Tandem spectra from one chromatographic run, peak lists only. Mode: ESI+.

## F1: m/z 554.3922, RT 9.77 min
m/z;int
551.633;999
551.369;764
552.360;754
552.640;696
430.931;637
551.418;578
352.893;549
227.232;539
358.757;519
529.864;480
519.335;470
440.715;460
409.351;441
292.226;421
552.403;421
469.327;411
485.335;411
517.414;411
166.983;402
496.288;402
289.934;392
314.266;392
528.335;382
102.949;363
269.201;363
524.349;363
543.877;363
249.118;343

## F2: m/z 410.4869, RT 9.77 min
m/z;int
336.322;999
387.729;408
151.151;400
95.083;368
338.347;368
140.066;360
93.074;352
158.187;352
367.300;352
382.215;352
239.230;344
228.266;328
301.286;328
408.369;328
154.074;312
156.086;312
238.222;312
302.279;312
200.954;304
221.053;296
189.127;288
278.209;288
200.159;280
205.210;280
337.334;280
371.162;240
319.301;216

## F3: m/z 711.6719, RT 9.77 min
m/z;int
367.318;999
226.954;169
368.323;167
474.377;145
229.078;137
362.934;109
422.885;109
287.122;107
343.204;107
707.436;105
535.320;100
642.452;100
419.124;94
518.832;94
474.289;92
577.796;92
184.884;88
211.154;88
288.929;88
423.306;86
517.183;86
238.904;84
295.135;84
158.963;80
373.262;80
390.272;80
277.181;78
144.101;76

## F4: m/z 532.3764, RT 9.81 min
m/z;int
530.524;999
521.368;136
530.423;131
530.381;121
529.373;114
529.423;109
166.095;104
329.239;103
402.299;103
351.198;101
172.114;96
401.824;91
226.955;89
417.244;89
502.272;89
117.090;88
455.325;88
530.035;86
261.152;84
292.114;83
495.414;83
89.059;81
175.135;81
193.158;81
362.199;79
497.253;79
516.451;79
327.224;78

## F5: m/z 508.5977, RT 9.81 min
m/z;int
284.293;999
155.101;858
177.110;732
425.315;732
251.202;718
287.149;718
244.028;704
135.103;690
409.468;661
437.249;661
134.074;619
163.078;619
172.887;605
327.088;591
466.310;591
467.337;591
199.119;577
492.543;563
474.302;549
492.472;549
504.299;549
506.652;549
256.299;535
271.322;535
285.297;535
346.786;535
462.399;535
490.540;535

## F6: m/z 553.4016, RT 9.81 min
m/z;int
550.624;999
551.629;740
133.087;275
551.365;271
533.423;231
133.979;223
117.090;207
449.756;199
371.158;195
288.912;187
175.129;183
329.139;179
550.437;179
341.179;175
305.209;171
323.209;167
381.741;167
526.252;159
527.407;159
365.220;155
386.374;155
543.510;155
378.269;151
401.928;147
551.837;147
156.111;143
244.075;143
382.255;143

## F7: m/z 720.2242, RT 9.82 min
m/z;int
648.159;999
718.476;951
717.470;939
647.167;844
688.177;844
646.155;820
675.148;785
158.964;654
718.436;630
367.322;618
648.201;618
660.175;618
152.994;606
518.238;606
627.389;606
367.151;594
630.173;594
447.901;571
443.095;559
466.559;559
612.386;559
262.937;547
340.250;547
435.176;547
687.408;547
193.122;535
371.158;535
488.264;535

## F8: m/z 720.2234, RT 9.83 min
m/z;int
718.483;999
718.279;699
646.154;615
226.951;566
717.285;559
308.889;545
717.427;503
718.381;496
689.357;468
704.312;454
179.105;433
662.185;398
285.203;384
715.505;384
717.495;377
634.924;370
641.278;370
599.158;356
718.440;356
184.078;342
639.208;342
377.001;328
257.225;321
309.137;321
320.859;321
613.241;321
229.124;314
474.416;314

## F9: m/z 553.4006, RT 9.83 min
m/z;int
550.621;999
551.630;898
551.328;519
471.322;242
502.727;233
550.432;229
380.207;225
255.218;220
443.322;220
451.357;220
443.737;216
532.617;216
329.236;207
214.155;198
226.953;198
414.882;198
482.416;198
485.397;198
508.540;198
231.062;194
303.162;194
417.737;189
149.028;185
228.931;185
441.301;185
442.104;185
495.835;185
123.111;180

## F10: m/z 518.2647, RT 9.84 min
m/z;int
376.321;999
390.334;585
391.340;513
377.324;481
464.906;351
368.344;320
166.092;252
444.807;230
443.310;225
450.318;225
333.671;220
226.951;211
239.132;211
405.848;211
300.059;207
147.083;198
243.084;198
369.332;198
374.956;198
376.271;198
384.890;198
397.171;198
515.397;194
246.947;189
419.280;189
188.108;185
384.105;185
443.352;185

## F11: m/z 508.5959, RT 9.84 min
m/z;int
166.090;999
256.265;771
439.150;619
259.117;608
158.969;575
363.785;564
238.898;532
370.936;532
494.998;521
306.903;510
381.854;510
439.326;510
450.208;510
293.275;489
505.448;489
342.186;478
159.069;456
464.524;456
467.341;456
285.146;434
307.359;434
360.172;434
397.235;434
443.335;434
464.327;434
468.078;434
468.354;434
308.910;423

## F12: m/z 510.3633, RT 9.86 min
m/z;int
508.547;999
508.573;825
508.362;133
479.213;108
507.337;82
262.147;81
499.855;78
467.345;73
239.070;72
389.304;70
412.377;70
322.934;69
476.433;69
374.216;67
504.818;67
188.111;66
233.093;66
240.124;66
256.303;66
307.903;66
390.312;66
507.755;66
247.209;64
466.211;64
493.553;64
395.226;63
434.301;63
306.898;61

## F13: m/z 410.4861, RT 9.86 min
m/z;int
309.262;999
213.163;920
394.352;881
183.135;788
243.174;776
152.996;762
393.369;710
157.105;697
158.112;697
171.123;697
133.103;670
163.151;657
149.139;631
203.181;631
330.270;618
159.117;591
336.327;591
338.348;591
287.240;578
177.168;552
347.290;552
315.245;539
361.242;539
407.344;539
393.338;526
151.117;513
355.302;500
142.073;486

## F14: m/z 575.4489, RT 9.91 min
m/z;int
305.212;999
444.305;435
217.130;416
572.398;333
156.034;320
310.307;314
226.951;301
227.071;295
471.352;295
349.783;288
573.376;288
299.159;282
509.389;282
276.159;275
291.139;275
293.209;269
305.081;269
508.352;269
147.117;263
307.219;263
553.780;263
563.375;263
303.159;256
572.356;256
572.528;256
151.109;243
346.786;243
510.373;243

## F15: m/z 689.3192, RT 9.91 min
m/z;int
549.283;999
616.273;754
550.297;564
587.268;518
588.265;468
572.258;444
687.455;444
584.237;386
571.277;332
686.466;324
687.282;311
362.929;299
498.206;278
687.248;278
522.287;274
320.222;241
571.338;232
123.116;228
133.089;228
220.900;211
158.961;207
685.444;207
686.625;207
221.072;203
239.049;203
495.175;203
565.288;203
645.354;203

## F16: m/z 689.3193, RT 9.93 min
m/z;int
588.268;999
584.238;843
587.263;758
565.290;606
585.241;414
589.275;402
643.256;335
566.282;314
529.257;238
549.291;210
686.432;204
549.569;189
571.288;186
616.257;180
658.430;177
687.476;177
555.231;174
218.120;168
556.237;164
517.298;161
407.165;158
574.255;158
615.249;155
169.112;152
550.290;152
163.039;149
685.430;149
150.103;146

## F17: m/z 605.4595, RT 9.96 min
m/z;int
603.411;999
323.218;767
198.216;434
145.098;426
284.229;418
282.333;411
467.342;411
124.973;403
570.861;395
226.951;387
473.921;380
311.264;372
336.930;372
471.399;372
602.039;372
171.113;364
217.089;364
182.038;356
200.055;356
299.314;356
158.965;349
203.053;349
472.897;349
492.410;349
525.371;349
215.079;341
229.122;325
449.258;325

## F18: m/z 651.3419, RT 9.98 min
m/z;int
559.269;999
560.270;606
633.303;444
549.283;335
587.261;289
503.244;275
588.263;207
473.230;184
515.245;179
634.310;173
499.217;162
504.251;154
550.287;149
578.279;148
477.220;142
561.273;140
421.239;136
579.292;128
476.219;127
500.224;126
580.297;120
551.292;113
605.272;106
518.239;95
647.443;95
517.220;94
649.467;93
459.222;91

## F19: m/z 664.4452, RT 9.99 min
m/z;int
580.304;999
479.244;540
581.305;474
565.278;380
579.294;378
575.267;257
521.287;232
607.288;207
551.260;204
480.246;183
566.286;154
635.284;147
576.270;132
448.261;130
608.293;126
449.282;117
582.305;114
226.950;96
548.272;93
547.263;84
592.263;84
661.466;81
552.271;80
593.271;75
522.297;74
636.282;73
549.278;71
475.299;68

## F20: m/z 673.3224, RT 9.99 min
m/z;int
599.255;999
669.312;969
670.316;794
655.297;789
601.276;698
600.270;487
583.258;457
582.309;451
537.220;439
610.248;427
671.430;385
671.496;385
568.282;379
567.272;373
627.252;373
187.091;367
539.205;367
602.280;367
669.231;355
499.214;349
247.134;343
657.288;343
576.351;331
341.215;325
561.292;325
579.298;325
309.294;319
671.347;307

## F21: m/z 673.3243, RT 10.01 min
m/z;int
627.261;999
599.264;994
600.267;969
655.287;433
601.277;402
656.298;392
584.268;343
537.223;292
539.207;279
572.242;261
526.194;231
628.256;197
561.291;190
582.308;190
538.232;182
226.955;179
443.216;179
537.459;177
483.220;167
500.211;167
633.317;161
498.213;159
555.229;159
669.323;156
583.263;151
670.948;151
193.089;149
302.182;143

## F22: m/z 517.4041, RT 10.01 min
m/z;int
515.352;999
381.297;595
412.724;545
310.892;515
209.132;505
235.160;474
194.110;434
482.306;414
355.242;404
376.402;404
237.126;394
514.384;394
270.313;384
493.339;384
238.249;373
378.285;373
479.312;373

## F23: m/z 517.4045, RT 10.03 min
m/z;int
515.363;999
515.546;510
489.826;463
242.926;416
471.745;402
514.359;396
486.406;362
193.194;342
515.212;335
158.966;328
243.942;322
508.266;322
363.056;315
105.029;302
459.438;302
133.080;295
459.767;295
118.126;288
491.360;288
435.110;282
111.117;275
226.949;275
282.865;275
451.343;275
161.126;268
201.123;268
238.148;268
335.265;268

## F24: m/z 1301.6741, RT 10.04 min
m/z;int
651.316;999
652.321;469
633.308;314
634.311;126
653.327;97
635.306;89
559.267;55
226.950;45
651.435;44
560.273;42
650.451;36
650.302;35
673.327;33
336.936;32
587.270;31
621.238;31
636.318;31
385.042;30
673.233;30
652.618;29
847.375;28
306.905;27
479.317;26
577.303;26
674.290;26
650.852;25
163.133;24
500.227;24

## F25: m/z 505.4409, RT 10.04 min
m/z;int
256.267;999
284.292;388
207.102;242
331.178;242
485.318;242
430.296;228
240.259;218
465.340;218
502.383;218
270.318;213
371.160;213
405.282;208
197.111;204
487.420;204
503.331;204
372.862;199
399.140;199
102.091;194
159.119;194
345.205;194
461.266;184
464.194;184
503.821;184
61.910;179
425.791;179
437.227;179
440.164;175
485.362;175

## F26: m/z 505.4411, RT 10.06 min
m/z;int
256.264;999
465.334;951
270.323;782
186.887;614
396.398;614
483.338;614
347.283;601
502.361;601
97.071;577
226.951;577
284.297;577
393.262;577
265.181;554
257.262;541
388.852;517
257.301;505
503.499;505
381.699;493
503.372;493
379.924;469
163.146;457
184.889;457
241.081;457
324.322;457
235.053;445
244.171;445
486.059;445
503.828;445

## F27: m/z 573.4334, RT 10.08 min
m/z;int
305.209;999
291.192;391
191.177;343
306.223;320
540.354;312
571.253;268
530.530;261
359.267;253
571.472;253
571.375;249
423.078;233
539.250;217
289.028;213
429.290;209
570.429;205
200.008;201
204.112;197
264.926;197
359.769;197
480.317;197
523.349;197
529.382;193
571.340;193
362.928;189
399.201;189
505.360;189
508.177;189
570.478;189

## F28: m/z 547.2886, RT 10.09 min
m/z;int
473.199;999
532.247;855
490.220;759
505.271;711
504.245;701
516.260;692
545.375;663
545.764;605
533.245;518
283.265;509
503.250;490
488.240;480
269.235;471
459.247;471
299.356;461
298.352;423
293.211;413
524.351;413
525.810;413
486.986;403
519.272;403
269.206;394
436.224;394
469.061;394
544.273;394
431.205;384
461.277;384
506.284;384

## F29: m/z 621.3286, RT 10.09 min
m/z;int
561.284;999
619.443;672
562.293;618
405.269;475
431.279;455
533.254;450
461.227;440
406.265;366
417.261;366
594.279;346
184.885;311
618.442;302
340.357;287
340.971;282
501.493;272
299.153;267
447.229;267
585.380;267
548.278;262
431.205;247
460.225;247
238.149;242
551.853;242
593.292;242
257.190;237
481.403;232
493.207;232
549.271;232

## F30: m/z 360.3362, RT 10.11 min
m/z;int
226.955;999
158.965;329
109.102;323
149.135;323
212.780;282
227.966;282
232.079;282
285.174;241
358.238;235

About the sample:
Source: Cyanobacteria
Acquired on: maXis
Preparation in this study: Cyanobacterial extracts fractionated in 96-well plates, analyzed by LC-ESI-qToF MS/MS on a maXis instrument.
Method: LC-ESI-qToF MS/MS, maXis
Study: Cyanobacteria
MassIVE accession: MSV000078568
